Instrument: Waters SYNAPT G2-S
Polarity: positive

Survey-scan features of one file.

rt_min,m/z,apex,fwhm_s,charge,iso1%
12.67,133.076,5.7e2,20,-,-
12.67,376.215,5.7e2,93,-,-
12.67,245.138,5.5e2,69,-,-
12.67,269.208,4.9e2,53,-,-
12.67,194.129,4.9e2,149,-,-
12.67,562.355,4.8e2,20,-,-
12.67,380.896,4.0e2,43,-,-
12.67,175.034,3.4e2,68,-,-
12.67,259.151,3.4e2,48,-,-
12.67,221.163,3.4e2,43,-,-
12.67,630.777,3.1e2,40,-,-
12.67,834.741,2.5e2,53,-,-
12.67,138.127,2.4e2,28,-,-
12.72,150.102,9.8e2,57,-,-
12.72,136.021,7.6e2,96,-,-
12.72,297.239,6.1e2,96,-,-
12.72,301.139,3.9e2,48,-,-
12.72,118.065,3.7e2,61,-,-
12.72,123.100,3.6e2,68,-,-
12.72,334.096,3.6e2,40,-,-
12.72,208.144,3.4e2,45,-,-
12.72,159.100,3.3e2,32,-,-
12.72,153.066,3.0e2,48,-,-
12.72,312.361,2.9e2,52,-,-
12.72,262.111,2.7e2,36,-,-
12.72,430.237,2.6e2,32,-,-
12.72,782.729,2.3e2,25,-,-
12.72,533.214,1.6e2,36,-,-
12.78,125.082,2.4e3,230,-,-
12.78,136.112,1.1e3,215,-,-
12.78,354.284,7.7e2,128,-,-
12.78,393.294,3.9e2,61,-,-
12.78,461.139,3.0e2,149,-,-
12.78,114.066,2.8e2,15,-,-
12.78,550.626,2.2e2,23,-,-
12.86,273.166,2.3e3,259,-,-
12.86,677.473,6.5e2,36,-,-
12.86,190.133,6.4e2,148,-,-
12.86,682.791,4.3e2,88,-,-
12.86,401.145,3.7e2,36,-,-
12.86,329.187,3.3e2,28,-,-
12.86,335.217,2.7e2,32,-,-
12.86,141.102,2.6e2,116,-,-
12.86,100.957,2.6e2,32,-,-
12.86,307.185,2.5e2,36,-,-
12.92,377.119,1.2e3,222,-,-
12.92,108.081,1.1e3,108,-,-
12.92,152.118,8.7e2,242,-,-
12.92,262.179,7.8e2,101,-,-
12.92,369.426,5.4e2,48,-,-
12.92,151.086,4.9e2,213,-,-
12.92,188.118,4.9e2,113,-,-
12.92,161.107,3.7e2,96,-,-
12.92,402.356,3.5e2,126,-,-
12.92,789.591,3.0e2,36,-,-
12.92,266.152,2.9e2,41,-,-
13.00,138.103,1.2e3,169,-,-
13.00,289.067,8.0e2,121,-,-
13.00,150.128,6.0e2,113,-,-
13.00,598.838,4.8e2,41,-,-
13.00,172.112,4.3e2,96,-,-
13.00,226.159,4.0e2,81,-,-
13.00,258.140,3.6e2,36,-,-
13.00,356.193,2.9e2,36,-,-
13.00,191.008,2.9e2,28,-,-
13.00,581.889,2.4e2,23,-,-
13.06,631.467,1.5e3,21,-,-
13.06,137.107,1.3e3,138,-,-
13.06,175.127,6.3e2,52,-,-
13.06,178.134,5.3e2,128,-,-
13.06,147.091,5.1e2,133,-,-
13.06,400.214,3.2e2,68,-,-
13.14,125.107,2.0e3,198,-,-
13.14,191.129,8.5e2,25,-,-
13.14,176.118,7.8e2,37,-,-
13.14,139.098,6.1e2,65,-,-
13.14,691.491,5.7e2,40,-,-
13.14,182.128,5.0e2,20,-,-
13.14,206.139,4.7e2,20,-,-
13.14,239.089,4.1e2,37,-,-
13.14,183.093,3.7e2,43,-,-
13.14,677.441,2.4e2,32,-,-
13.19,317.120,2.5e3,239,-,-
13.19,165.113,2.2e3,24,-,-
13.19,148.087,2.0e3,28,-,-
13.19,290.075,2.0e3,20,-,-
13.19,213.111,1.7e3,32,-,-
13.19,164.128,1.4e3,25,-,-
13.19,107.060,1.0e3,20,-,-
13.19,421.145,9.0e2,222,-,-
13.19,213.145,7.7e2,24,-,-
13.19,405.171,7.5e2,68,-,-
13.19,150.976,7.4e2,24,-,-
13.19,139.123,6.9e2,128,-,-
13.19,201.110,6.4e2,33,-,-
13.19,166.950,6.0e2,57,-,-
13.19,151.098,4.8e2,25,-,-
13.19,289.156,4.7e2,40,-,-
13.19,421.230,4.7e2,63,-,-
13.19,229.105,4.1e2,40,-,-
